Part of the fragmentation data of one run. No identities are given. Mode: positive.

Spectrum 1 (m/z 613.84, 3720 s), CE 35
strong (>30%): 511.18 572.35 577.12 595.07 605.21
medium (5-30%): 283.42 287.95 327.00 381.05 383.28 401.76 424.47 444.26 481.70 507.28 517.38 533.27 557.28 569.69 588.13 589.09 596.37

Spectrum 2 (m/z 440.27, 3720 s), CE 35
strong (>30%): 422.28
medium (5-30%): 151.23 157.17 196.99 287.33 309.79 310.50 357.22 361.29 369.18 394.01 403.95 405.21 419.42
weak (<5%): 186.80 324.27 381.42 409.81

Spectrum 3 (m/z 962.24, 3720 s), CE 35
strong (>30%): 429.81

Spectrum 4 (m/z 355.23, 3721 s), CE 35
strong (>30%): 313.84 337.28
medium (5-30%): 331.81
weak (<5%): 160.82 166.76 194.99 239.20 253.18 254.96 283.34 290.24 295.50 308.37 319.26 338.25

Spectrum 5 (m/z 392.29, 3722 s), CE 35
strong (>30%): 149.02 149.89 166.86 167.84 173.45 245.16 260.67 305.01 356.96 375.31
medium (5-30%): 120.38 262.06 304.21 347.60 361.28 374.39

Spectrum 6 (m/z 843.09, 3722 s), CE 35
strong (>30%): 489.65 604.66 824.54
medium (5-30%): 445.92 807.50

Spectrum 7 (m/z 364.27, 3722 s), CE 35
strong (>30%): 213.14 329.11 346.01
medium (5-30%): 115.02 122.93 126.94 133.17 144.14 169.08 183.01 193.99 201.33 214.99 228.41 255.30 284.71 323.42 326.96 328.20 334.18 346.68

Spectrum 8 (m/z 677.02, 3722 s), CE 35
strong (>30%): 526.72 668.58
medium (5-30%): 330.99 553.74 650.06

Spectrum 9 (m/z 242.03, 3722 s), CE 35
strong (>30%): 200.75 210.10 224.11
medium (5-30%): 159.37

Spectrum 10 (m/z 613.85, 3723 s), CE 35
strong (>30%): 222.08 325.52 381.47 501.25 553.79 555.89 565.46 569.23 578.25
medium (5-30%): 327.39 353.31 423.35 566.70 573.87 575.29 595.42 596.70 597.80

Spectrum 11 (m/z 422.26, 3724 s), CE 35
strong (>30%): 261.11 359.30 369.43 387.18 405.27
medium (5-30%): 121.13 231.19 235.29 319.28 319.98 337.28 343.23 344.18 355.40 361.96 368.81 373.56 376.64 380.46 386.40 391.23 398.60

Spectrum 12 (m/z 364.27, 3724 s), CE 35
strong (>30%): 319.57 346.14 347.46
medium (5-30%): 119.02 140.96 147.05 149.11 156.90 167.22 171.08 239.33 251.26 270.38 273.46 277.21 283.41 301.15 305.97 328.49 329.26
weak (<5%): 110.77 130.78

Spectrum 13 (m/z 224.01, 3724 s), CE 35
strong (>30%): 182.81 207.23
medium (5-30%): 200.73
weak (<5%): 177.90 203.25 210.08 224.03

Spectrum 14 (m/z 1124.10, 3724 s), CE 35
strong (>30%): 389.19 903.28
medium (5-30%): 357.34 1105.56

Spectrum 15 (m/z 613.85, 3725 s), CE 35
strong (>30%): 317.06 338.06 344.24 354.96 462.17 510.58 560.03 567.20 568.21 596.41 604.40
medium (5-30%): 272.35 308.30 468.34 482.46 528.47 529.18 550.62 552.45 556.08 577.06 578.00

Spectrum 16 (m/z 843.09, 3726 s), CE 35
strong (>30%): 495.57 671.03 767.86 824.89 842.82
medium (5-30%): 519.87 530.91 823.29 824.20

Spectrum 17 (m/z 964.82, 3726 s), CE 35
strong (>30%): 486.26 862.61 964.61
medium (5-30%): 776.85

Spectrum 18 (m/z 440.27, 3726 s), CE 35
strong (>30%): 172.09 209.19 333.51 367.99 399.13 423.41
medium (5-30%): 215.05 289.54 317.63 378.96 402.11

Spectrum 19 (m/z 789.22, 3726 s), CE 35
strong (>30%): 265.35 555.96 603.21 603.84 618.98 753.27 771.42 785.91
medium (5-30%): 448.45 571.21 606.72 763.62 765.88

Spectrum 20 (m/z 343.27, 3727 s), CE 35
strong (>30%): 325.35
medium (5-30%): 147.77 302.01 306.99 326.09
weak (<5%): 143.86 168.92 191.06 226.31 231.34 240.46 269.30 289.25 290.10 305.18 334.28

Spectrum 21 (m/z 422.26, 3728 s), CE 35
strong (>30%): 138.77 255.16 283.05 309.00 337.53
medium (5-30%): 178.95 293.51 310.40

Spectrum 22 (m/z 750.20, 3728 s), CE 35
strong (>30%): 281.23 329.49 530.70 591.11 724.61 731.82 749.92
medium (5-30%): 584.23 599.24 690.17 703.96 706.21 711.70 732.84

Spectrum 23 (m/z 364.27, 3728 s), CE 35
strong (>30%): 162.86 170.46 171.07 234.14 270.72 315.30 322.66 327.89 346.19 347.09 355.30
medium (5-30%): 133.01 165.06 175.16 197.04 210.97 241.91 263.43 264.16 314.61 329.27 335.62

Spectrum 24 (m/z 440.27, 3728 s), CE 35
strong (>30%): 379.41 422.15
medium (5-30%): 132.87 136.73 150.97 179.08 245.27 270.69 310.22 355.19 387.43 404.26

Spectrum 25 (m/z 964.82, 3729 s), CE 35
strong (>30%): 507.66 546.09 929.39
medium (5-30%): 789.42

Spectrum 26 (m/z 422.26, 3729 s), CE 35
strong (>30%): 337.19 353.27 359.23 362.01 391.12 404.21 405.14
medium (5-30%): 137.19 176.00 183.05 227.17 256.65 265.38 268.82 270.97 281.23 297.36 319.33 339.96 340.89 378.43 387.26

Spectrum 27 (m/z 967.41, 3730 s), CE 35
strong (>30%): 865.45 932.90 937.44 958.21
medium (5-30%): 527.11 892.78 903.81

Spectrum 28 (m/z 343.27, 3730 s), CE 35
strong (>30%): 325.26
medium (5-30%): 142.80 144.90 157.13 240.97 308.30
weak (<5%): 168.90

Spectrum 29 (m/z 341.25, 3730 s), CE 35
strong (>30%): 323.28
medium (5-30%): 121.03 247.28 253.29 295.04 299.22 305.22
weak (<5%): 147.20 189.18 211.17 215.04 225.11 227.03 281.10 286.85 300.14 309.31 335.93

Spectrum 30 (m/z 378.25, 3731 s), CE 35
strong (>30%): 144.84 187.31 289.02 300.90 304.43 329.09 332.19 343.00 359.98 361.01 369.88
medium (5-30%): 139.09 148.85 165.19 176.87 209.18 220.79 229.08 265.01 311.24 342.27 348.28

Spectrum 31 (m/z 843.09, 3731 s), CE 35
strong (>30%): 611.41 778.77 814.68

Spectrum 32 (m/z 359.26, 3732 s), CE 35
strong (>30%): 341.23
medium (5-30%): 247.32 268.25 318.01 349.73
weak (<5%): 169.11 246.16 251.10 265.36 309.91 322.51 324.13 342.14

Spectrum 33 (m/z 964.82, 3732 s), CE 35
strong (>30%): 414.48 538.49 644.71 761.65

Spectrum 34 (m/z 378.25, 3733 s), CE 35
strong (>30%): 131.09 150.78 152.94 156.83 179.11 199.17 307.51 328.93 342.79 347.38 361.32
medium (5-30%): 141.06 163.15 164.73 181.94 291.04 360.19

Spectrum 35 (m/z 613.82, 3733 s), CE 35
strong (>30%): 399.81 504.37 532.90 564.26 567.08 582.13 590.93 595.28 604.47
medium (5-30%): 172.78 221.79 347.38 396.32 428.20 495.34 513.68 539.11 568.90 570.40 573.35 590.21 596.37

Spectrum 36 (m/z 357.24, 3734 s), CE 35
strong (>30%): 339.34
medium (5-30%): 175.57 211.05 219.27 237.94 267.29 277.51 283.03 309.27 313.36 316.11 321.35 326.23
weak (<5%): 129.35 186.78 187.42 199.10 201.05 299.49 333.90

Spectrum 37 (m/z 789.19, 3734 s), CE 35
strong (>30%): 371.48

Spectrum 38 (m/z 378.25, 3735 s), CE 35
strong (>30%): 144.93 288.56 342.95 360.09 361.06
medium (5-30%): 116.76 126.98 131.16 147.28 169.25 189.11 198.25 228.86 235.16 270.97 289.34 291.53 300.88 310.58 328.94 356.71 369.78

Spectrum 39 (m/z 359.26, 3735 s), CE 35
strong (>30%): 341.19
medium (5-30%): 178.08 197.21 251.37 282.11 296.29 310.02 317.99 323.27
weak (<5%): 129.12 213.12 215.09 265.61 271.47 273.36 314.12 321.63 332.08 340.43 342.32

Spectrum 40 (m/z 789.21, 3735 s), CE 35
strong (>30%): 505.43 743.06 745.97 752.98 767.01
medium (5-30%): 580.22 603.56 627.27 731.71

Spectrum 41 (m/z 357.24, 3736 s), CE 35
strong (>30%): 339.21
medium (5-30%): 315.81 321.14
weak (<5%): 158.45 185.10 237.27 239.24 245.37 253.18 263.37 272.98 279.20 290.25 297.50 311.21 313.45

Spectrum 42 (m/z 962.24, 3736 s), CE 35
strong (>30%): 273.53 464.37 513.54 571.81 944.00

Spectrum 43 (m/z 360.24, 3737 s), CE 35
strong (>30%): 210.97 213.17 225.04 311.14 324.90 329.27 342.13 343.09 351.40
medium (5-30%): 121.39 149.21 183.15 205.11 208.84 234.29 248.98 252.47 268.95 278.03 308.94 330.43 341.43

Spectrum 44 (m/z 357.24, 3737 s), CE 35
strong (>30%): 339.19
medium (5-30%): 245.15 315.91 321.22
weak (<5%): 219.10 241.13 270.08 308.42 334.18

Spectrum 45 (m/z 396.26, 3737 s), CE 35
strong (>30%): 378.18 379.19
medium (5-30%): 131.18 193.91 204.98 253.30 280.11 308.29 311.17 316.36 318.79 330.47 343.36 350.13 355.04 367.43 372.46 384.97
weak (<5%): 222.99 264.13 294.86 336.24

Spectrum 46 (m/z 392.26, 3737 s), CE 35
strong (>30%): 148.97 149.98 166.79 279.72 343.28 375.19
medium (5-30%): 136.99 143.14 168.02 169.00 185.12 223.29 229.26 237.33 260.44 261.59 289.34 300.94 356.26 357.13 360.96 374.10

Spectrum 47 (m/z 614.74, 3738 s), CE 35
strong (>30%): 289.42 438.09 486.39 552.70 568.26 571.30 576.36 596.34
medium (5-30%): 284.20 307.34 394.89 442.32 481.48 483.06 501.01 556.55 578.90 580.41 591.29 598.46

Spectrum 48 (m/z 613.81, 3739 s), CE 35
strong (>30%): 191.82 304.29 358.12 439.31 568.00 572.89 595.05 596.26 597.73
medium (5-30%): 280.92 356.29 398.90 560.87

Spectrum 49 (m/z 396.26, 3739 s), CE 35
strong (>30%): 189.51 378.47
medium (5-30%): 101.13 205.85 273.88 350.19 373.86 377.60 383.75 388.67

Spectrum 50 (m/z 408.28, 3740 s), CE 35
strong (>30%): 390.34 391.33
medium (5-30%): 209.19 217.00 225.44 227.05 241.95 271.01 286.70 320.24 336.80 344.95 357.16 359.44 364.32 366.95 377.46 385.81 399.14
weak (<5%): 255.09

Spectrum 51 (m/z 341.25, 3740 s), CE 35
strong (>30%): 323.34
medium (5-30%): 247.30 249.04
weak (<5%): 121.04 126.85 142.86 177.04 185.29 191.23 227.24 239.01 259.20 267.36 279.25 287.43 295.30 297.16 318.22 332.36

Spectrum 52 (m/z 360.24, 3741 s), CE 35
strong (>30%): 219.04 231.31 237.05 289.25 311.08 319.04 323.82 325.06 342.41 343.17
medium (5-30%): 155.02 162.98 201.12 211.08 216.04 245.21 251.35 269.04 275.34 306.45 307.10 315.08

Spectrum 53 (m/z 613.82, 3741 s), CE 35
strong (>30%): 493.33 518.33 574.38 591.03 595.08
medium (5-30%): 220.03 228.67 349.40 380.19 476.75 514.31 517.06 591.68 596.54 598.59

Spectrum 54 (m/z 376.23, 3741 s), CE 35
strong (>30%): 231.09 313.13 327.10 341.12 350.25 358.54 359.26
medium (5-30%): 127.09 147.02 169.05 177.01 195.24 211.03 219.26 235.02 237.23 276.28 280.75 286.08 305.41 309.23 349.31

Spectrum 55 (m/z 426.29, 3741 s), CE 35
strong (>30%): 169.01 381.98 426.55
medium (5-30%): 391.08

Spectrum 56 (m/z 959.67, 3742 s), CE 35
strong (>30%): 482.72 940.88 947.02

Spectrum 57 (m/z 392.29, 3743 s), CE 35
strong (>30%): 150.22 167.02 167.77 280.06 343.27
medium (5-30%): 127.30 162.87 260.71 261.49 278.71 293.33 303.23 355.81 374.24 375.06

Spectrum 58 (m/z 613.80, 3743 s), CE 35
strong (>30%): 296.52 590.57 595.40
medium (5-30%): 218.26 305.31 328.94 340.97 369.20 444.19 558.76 568.37 572.96 581.91 596.37 614.10

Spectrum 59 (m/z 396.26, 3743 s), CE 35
strong (>30%): 229.21 319.76 334.40 378.15
medium (5-30%): 121.01 147.13 187.20 201.30 221.81 281.53 313.86 323.02 349.98 360.04 363.45 379.32 387.02

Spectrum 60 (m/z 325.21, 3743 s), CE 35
strong (>30%): 269.23
medium (5-30%): 268.13 289.25 307.14
weak (<5%): 107.81 172.19 237.25 267.31 284.11

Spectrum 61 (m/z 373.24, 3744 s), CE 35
strong (>30%): 194.95 281.53 337.36 355.30 356.26
medium (5-30%): 205.28 225.21 237.30 261.22 265.38 269.06 279.04 296.13 299.18 306.24 312.08 324.16 329.19 330.74 331.68 338.29 352.97

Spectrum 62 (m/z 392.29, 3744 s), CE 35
strong (>30%): 149.02 150.06 167.04 261.68 279.07 279.96 342.98 356.34 374.14 375.07
medium (5-30%): 131.20 132.96 144.41 145.06 167.93 241.25 260.58 273.39 288.16 324.88 334.11 357.22

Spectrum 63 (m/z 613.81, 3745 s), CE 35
strong (>30%): 324.95 476.01 529.43 564.67 589.23 595.12 607.67 613.92
medium (5-30%): 341.29 347.32 371.22 408.81 483.61 508.07 511.82 541.11 554.86 567.15 567.98 576.96 595.86 602.09

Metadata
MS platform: LTQ-FT (Thermo Fisher Scientific)
Run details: blank or medium control
Project: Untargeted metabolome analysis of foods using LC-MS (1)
